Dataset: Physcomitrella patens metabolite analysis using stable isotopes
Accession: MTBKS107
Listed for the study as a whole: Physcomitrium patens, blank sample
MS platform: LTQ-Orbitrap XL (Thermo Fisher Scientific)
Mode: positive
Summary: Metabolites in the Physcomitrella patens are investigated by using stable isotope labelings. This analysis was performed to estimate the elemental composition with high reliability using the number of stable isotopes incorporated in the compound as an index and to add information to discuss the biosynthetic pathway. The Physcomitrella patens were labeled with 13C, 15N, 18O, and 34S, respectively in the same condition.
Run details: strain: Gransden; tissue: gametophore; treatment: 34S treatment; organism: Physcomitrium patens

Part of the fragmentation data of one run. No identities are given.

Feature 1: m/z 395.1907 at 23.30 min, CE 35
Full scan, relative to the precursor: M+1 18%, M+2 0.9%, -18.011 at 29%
387.354	2
381.731	4
378.097	24
376.748	100
375.782	6
359.303	1
352.344	2
350.094	2
335.040	6
333.276	2
327.824	3
326.752	2
266.325	1
249.979	1
249.073	18
243.966	2
232.122	2
231.016	12
213.012	7
146.837	3
129.015	4
127.013	1

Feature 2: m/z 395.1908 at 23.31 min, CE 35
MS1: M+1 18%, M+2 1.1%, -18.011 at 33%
376.739	100
375.876	13
359.124	2
358.433	1
249.056	23
230.980	18
147.082	2
144.978	1
129.166	3
127.136	1

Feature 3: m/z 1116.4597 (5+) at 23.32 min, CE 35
1370.646	52
1369.565	25
1367.258	28
1366.483	59
1365.502	24
1362.984	24
1358.611	48
1357.674	27
1354.880	77
1353.992	100
1353.055	25
1349.771	33
1333.518	35
1332.621	34
1329.210	53
1325.120	30
1321.537	30
1280.512	23
1097.927	24
1093.025	23
1083.195	38
1082.376	62

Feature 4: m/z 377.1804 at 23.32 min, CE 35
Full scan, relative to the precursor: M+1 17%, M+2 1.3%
359.078	7
358.208	4
341.176	2
318.308	26
317.155	100
299.158	4
289.232	2
253.148	2
248.889	35
230.918	40
222.116	2
221.064	11
204.132	2
203.137	9
176.104	3
175.049	16
158.051	5
157.097	7
145.113	3
130.145	3
129.013	19
127.052	12

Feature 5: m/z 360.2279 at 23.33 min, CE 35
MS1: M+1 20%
314.234	8
301.141	12
283.156	3
273.243	100
256.151	37
255.165	40
231.040	18
229.202	9
226.167	9
213.206	6
210.249	3
205.034	26
200.164	5
188.090	73
187.082	18
185.172	10
159.199	45
146.160	7
144.128	3
132.158	14
130.147	13
114.104	3

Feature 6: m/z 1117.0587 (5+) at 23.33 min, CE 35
1370.986	22
1370.323	49
1367.962	23
1366.865	62
1363.766	21
1359.274	23
1358.495	42
1355.286	68
1354.513	100
1333.706	34
1332.599	26
1330.234	48
1329.504	23
1325.851	25
1281.893	23
1280.659	35
1098.531	27
1096.681	25
1087.559	21
1084.038	20
1083.225	54
1082.430	21

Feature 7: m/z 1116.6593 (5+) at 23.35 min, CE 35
1371.501	21
1370.380	39
1368.207	23
1367.162	54
1366.234	27
1358.946	20
1356.067	40
1355.061	100
1353.909	69
1352.926	16
1350.032	29
1338.393	17
1334.862	20
1333.854	25
1332.699	29
1330.527	17
1329.846	19
1281.416	20
1098.330	19
1096.544	22
1083.322	20
1082.509	40

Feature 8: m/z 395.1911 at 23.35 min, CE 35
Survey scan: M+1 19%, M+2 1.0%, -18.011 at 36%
376.790	100
376.074	19
359.058	4
333.174	1
248.968	27
231.004	19
213.032	2
146.996	2
129.117	3
127.101	2

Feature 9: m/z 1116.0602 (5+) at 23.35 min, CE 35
1372.732	23
1370.646	30
1369.881	45
1366.142	24
1362.108	44
1358.160	42
1357.374	26
1354.246	95
1353.478	100
1349.736	53
1345.147	24
1333.057	40
1332.051	31
1329.707	23
1328.649	47
1321.243	27
1280.566	27
1098.630	32
1096.084	24
1087.042	31
1082.717	40
1081.919	26

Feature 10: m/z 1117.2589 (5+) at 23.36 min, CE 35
1373.548	15
1371.054	41
1367.505	24
1366.669	17
1359.131	24
1354.906	100
1350.208	24
1341.215	12
1338.978	16
1338.106	12
1334.655	18
1333.596	20
1332.529	13
1330.052	24
1326.456	17
1281.197	14
1099.138	15
1096.756	13
1093.542	14
1087.728	15
1083.840	12
1082.977	35

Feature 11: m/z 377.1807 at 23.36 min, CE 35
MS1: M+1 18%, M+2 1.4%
368.100	3
359.084	8
358.084	4
330.260	3
318.292	23
317.184	100
299.205	5
271.172	2
253.177	2
249.045	13
248.282	4
230.897	19
221.113	11
204.214	2
203.087	10
176.102	2
175.073	23
158.097	6
157.032	7
130.025	3
129.004	8
126.994	5

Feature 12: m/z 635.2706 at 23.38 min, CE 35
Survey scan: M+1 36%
618.263	34
617.222	100
607.321	2
590.315	1
589.253	4
499.286	1
498.174	5
481.282	1
480.235	4
468.206	2

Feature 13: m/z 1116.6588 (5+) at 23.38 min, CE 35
1370.868	26
1370.008	38
1366.982	45
1366.165	30
1362.377	27
1358.964	23
1358.162	26
1355.056	42
1354.177	100
1349.777	33
1337.717	20
1333.987	22
1333.179	19
1332.427	24
1330.039	40
1329.120	24
1328.167	16
1325.560	16
1281.062	29
1087.232	17
1083.157	20
1082.399	25

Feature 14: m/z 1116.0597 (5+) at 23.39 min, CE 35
1370.623	23
1369.887	57
1366.721	37
1365.810	48
1358.566	22
1357.759	32
1354.231	94
1353.449	100
1349.507	30
1340.518	17
1337.747	25
1333.331	42
1332.223	37
1329.219	48
1325.472	18
1314.490	19
1280.795	17
1280.036	24
1098.188	22
1086.709	20
1082.821	46
1081.598	24

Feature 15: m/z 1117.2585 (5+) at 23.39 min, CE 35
1371.427	39
1370.584	41
1367.700	41
1366.912	44
1363.809	20
1359.103	66
1358.275	23
1355.644	61
1355.023	57
1354.409	100
1351.066	26
1350.307	24
1346.238	19
1336.807	20
1333.966	31
1332.945	31
1329.965	52
1326.621	33
1281.136	32
1098.820	23
1083.849	22
1083.019	75

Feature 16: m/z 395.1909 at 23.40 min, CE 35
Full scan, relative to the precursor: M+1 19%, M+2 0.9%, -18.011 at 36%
385.893	6
376.796	100
376.034	23
359.095	3
358.363	1
341.155	1
333.068	1
248.999	24
230.910	19
213.162	8
146.985	3
145.036	1
129.028	4
127.072	2

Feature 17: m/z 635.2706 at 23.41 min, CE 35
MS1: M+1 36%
618.265	38
617.255	100
590.238	2
589.265	4
499.260	2
498.162	6
481.300	2
480.183	5
468.152	3

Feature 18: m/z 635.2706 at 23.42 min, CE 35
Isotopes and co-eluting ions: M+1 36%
618.203	100
590.491	2
589.876	1
499.136	4
498.200	2
481.362	3
480.260	1
469.336	2

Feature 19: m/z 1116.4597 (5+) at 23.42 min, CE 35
1372.963	32
1370.978	25
1370.234	64
1367.168	56
1366.221	87
1358.680	41
1357.891	46
1355.142	55
1354.355	100
1353.670	95
1349.863	46
1337.560	36
1333.936	39
1332.571	41
1329.813	37
1315.101	22
1308.836	24
1280.914	40
1279.903	21
1098.342	31
1083.055	57
1082.173	44

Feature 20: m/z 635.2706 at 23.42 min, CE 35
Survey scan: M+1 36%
619.203	100
617.243	2
591.423	4
500.274	5
499.222	2
482.275	3
481.310	1
470.280	2

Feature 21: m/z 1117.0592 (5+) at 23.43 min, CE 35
1373.372	17
1371.006	33
1370.394	19
1367.839	16
1366.824	40
1362.840	16
1358.798	23
1354.900	100
1353.887	35
1349.753	25
1338.249	19
1333.651	25
1332.725	17
1330.295	17
1328.968	18
1326.474	15
1281.204	16
1280.462	15
1096.962	16
1087.945	16
1083.588	20
1082.764	34

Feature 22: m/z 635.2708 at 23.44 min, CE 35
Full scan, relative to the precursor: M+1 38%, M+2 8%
618.226	35
617.202	100
590.309	1
589.265	4
499.165	1
498.144	5
481.299	2
480.212	5
468.182	3

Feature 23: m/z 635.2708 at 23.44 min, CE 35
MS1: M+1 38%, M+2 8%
618.231	100
590.368	4
499.301	3
498.318	2
481.237	3
480.178	1
469.286	2

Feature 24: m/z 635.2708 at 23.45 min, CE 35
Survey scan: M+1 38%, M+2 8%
619.233	100
618.465	19
617.530	4
591.316	4
500.303	6
499.324	3
482.266	3
481.221	2
470.300	2
469.296	1

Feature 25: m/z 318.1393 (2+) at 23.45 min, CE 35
309.212	100
295.305	11

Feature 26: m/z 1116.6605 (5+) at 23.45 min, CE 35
1370.914	25
1370.043	48
1367.634	17
1366.748	32
1365.871	21
1362.665	18
1358.878	21
1357.973	21
1355.101	46
1354.236	100
1353.092	18
1350.438	25
1349.596	17
1337.888	18
1333.045	31
1329.647	32
1328.680	23
1325.317	19
1315.076	24
1280.668	28
1083.087	39
1082.341	23

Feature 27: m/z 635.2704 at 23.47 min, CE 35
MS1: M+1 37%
618.263	35
617.202	100
590.383	1
589.297	4
499.274	1
498.200	6
481.262	1
480.219	5
468.292	3

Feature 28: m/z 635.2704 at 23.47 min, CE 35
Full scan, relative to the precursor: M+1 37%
618.231	100
590.357	4
499.207	5
498.056	1
481.302	3
480.326	1
469.247	2

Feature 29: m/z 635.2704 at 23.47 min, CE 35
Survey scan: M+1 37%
619.187	100
617.424	3
591.382	3
590.773	1
500.304	6
499.324	2
482.333	3
481.241	2
470.283	2

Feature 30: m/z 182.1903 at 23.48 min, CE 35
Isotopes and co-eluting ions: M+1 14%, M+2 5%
100.012	100
98.109	1
83.084	8
55.074	1

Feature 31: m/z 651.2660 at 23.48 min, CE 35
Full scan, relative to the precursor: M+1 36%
633.165	100
605.375	7
514.265	8
496.182	4
414.212	8
277.189	1

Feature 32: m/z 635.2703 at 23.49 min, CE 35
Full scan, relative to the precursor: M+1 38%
618.256	35
617.246	100
590.414	2
589.331	4
499.222	1
498.128	6
481.316	2
480.182	5
468.155	3

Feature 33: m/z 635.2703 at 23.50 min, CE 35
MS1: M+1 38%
618.160	100
590.340	4
499.271	3
498.326	2
481.369	3
480.331	1
469.290	2

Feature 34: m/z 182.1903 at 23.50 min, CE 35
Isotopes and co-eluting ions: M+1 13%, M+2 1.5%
100.050	100
98.034	2
83.010	9
54.999	1

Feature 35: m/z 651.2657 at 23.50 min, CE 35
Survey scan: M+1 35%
633.255	100
605.281	8
514.201	6
496.364	2
414.212	7
277.240	1

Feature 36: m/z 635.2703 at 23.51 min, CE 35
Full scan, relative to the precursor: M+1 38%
619.164	100
617.371	3
591.400	4
500.296	8
499.362	3
482.277	3
481.241	2
470.284	1
469.261	1

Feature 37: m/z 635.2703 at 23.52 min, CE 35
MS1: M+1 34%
618.249	32
617.241	100
607.146	1
590.354	1
589.300	4
499.284	1
498.191	6
481.362	1
480.237	4
468.298	2

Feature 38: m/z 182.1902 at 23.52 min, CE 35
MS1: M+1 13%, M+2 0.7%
100.122	100
83.082	10

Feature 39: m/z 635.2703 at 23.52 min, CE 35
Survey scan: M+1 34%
618.237	100
608.315	1
590.210	4
499.221	4
498.156	1
481.288	3
480.179	2
469.276	2
468.341	1

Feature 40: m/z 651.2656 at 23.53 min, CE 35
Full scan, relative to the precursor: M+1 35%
633.181	100
605.298	7
514.235	4
496.298	2
414.145	5

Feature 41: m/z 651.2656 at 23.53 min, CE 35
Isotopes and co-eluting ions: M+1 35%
634.221	100
606.420	6
515.221	3
497.273	1
415.252	3
414.281	2

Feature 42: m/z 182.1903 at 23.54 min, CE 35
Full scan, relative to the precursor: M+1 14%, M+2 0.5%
101.127	13
100.076	100
83.101	11

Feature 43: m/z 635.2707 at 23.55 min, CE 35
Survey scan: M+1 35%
617.248	100
607.229	2
589.296	6
498.256	5
480.207	4
472.328	1
468.170	2

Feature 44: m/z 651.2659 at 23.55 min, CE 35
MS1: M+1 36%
633.223	100
605.239	7
514.164	3
496.158	1
414.201	5

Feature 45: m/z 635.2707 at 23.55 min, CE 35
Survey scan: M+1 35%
618.172	100
608.437	3
607.811	1
590.209	7
499.192	4
498.180	2
481.339	3
480.307	1
469.207	2

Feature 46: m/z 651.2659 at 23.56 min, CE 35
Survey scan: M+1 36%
634.174	100
606.374	6
605.644	1
515.208	2
415.267	2
414.196	2

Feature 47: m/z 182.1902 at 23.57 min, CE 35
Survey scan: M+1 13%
101.119	10
100.028	100
83.043	9

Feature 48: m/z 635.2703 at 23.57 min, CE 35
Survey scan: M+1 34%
617.190	100
607.191	7
589.270	9
498.169	5
480.183	5
472.299	3
468.173	2
454.252	2
398.298	1

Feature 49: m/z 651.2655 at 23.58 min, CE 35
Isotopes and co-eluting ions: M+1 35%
633.196	100
605.331	7
514.173	3
496.310	1
414.227	4

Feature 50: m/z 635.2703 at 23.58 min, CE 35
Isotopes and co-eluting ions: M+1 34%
618.211	100
608.275	7
590.339	7
589.720	2
499.288	3
498.223	1
481.297	3
480.316	2
473.294	2
469.329	2

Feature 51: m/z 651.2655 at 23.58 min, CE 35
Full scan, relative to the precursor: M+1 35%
634.132	100
606.185	7
515.189	2
514.134	1
497.224	1
415.198	3
414.207	2

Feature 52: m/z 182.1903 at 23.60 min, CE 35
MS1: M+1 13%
163.001	1
101.052	10
99.997	100
83.067	11
55.035	1

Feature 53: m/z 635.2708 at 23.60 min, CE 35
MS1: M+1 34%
617.226	100
607.286	8
589.264	12
498.125	4
480.244	4
472.181	4
470.345	2
468.255	2
454.260	2

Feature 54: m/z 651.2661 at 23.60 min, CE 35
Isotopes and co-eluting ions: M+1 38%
633.230	100
605.233	7
514.166	4
496.258	2
414.289	6

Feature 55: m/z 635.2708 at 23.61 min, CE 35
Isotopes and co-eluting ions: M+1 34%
618.222	100
617.341	10
608.213	10
607.231	2
590.185	15
499.103	4
498.197	2
481.310	3
480.260	2
473.207	3
472.224	2
471.231	1
469.345	1
455.315	2

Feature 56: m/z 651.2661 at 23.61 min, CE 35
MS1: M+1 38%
634.152	100
606.268	6
515.243	3
514.323	2
497.278	2
415.282	3
414.222	3

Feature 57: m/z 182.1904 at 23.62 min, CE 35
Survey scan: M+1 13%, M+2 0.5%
100.099	100
98.115	1
83.063	9

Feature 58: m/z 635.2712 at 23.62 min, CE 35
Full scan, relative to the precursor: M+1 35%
617.224	100
607.223	11
599.235	1
589.289	12
498.214	4
480.227	4
472.254	5
470.267	2
468.190	1
454.234	2
398.291	1

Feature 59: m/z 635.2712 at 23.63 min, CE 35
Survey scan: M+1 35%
618.156	100
608.287	12
607.391	3
590.279	13
589.176	1
499.281	4
498.242	2
481.224	4
473.131	4
472.293	3
471.240	1
469.309	1
455.278	2

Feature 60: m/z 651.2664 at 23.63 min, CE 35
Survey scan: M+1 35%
633.229	100
623.218	1
605.307	7
514.269	7
498.210	1
496.137	3
472.346	1
414.168	7
277.160	1

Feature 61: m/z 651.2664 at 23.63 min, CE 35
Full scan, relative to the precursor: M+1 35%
634.259	100
633.479	17
624.261	1
616.230	1
606.328	7
515.207	6
514.208	4
497.191	2
496.138	1
473.301	1
415.218	6
414.175	4

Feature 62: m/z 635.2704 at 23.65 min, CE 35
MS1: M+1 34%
618.250	23
617.240	100
608.253	4
607.265	13
599.331	1
590.274	4
589.249	11
498.188	4
481.308	1
480.221	3
473.224	1
472.276	5
470.223	1
455.304	1
454.233	3
398.220	1

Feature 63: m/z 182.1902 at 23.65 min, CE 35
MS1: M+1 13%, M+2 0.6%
100.098	100
83.065	11
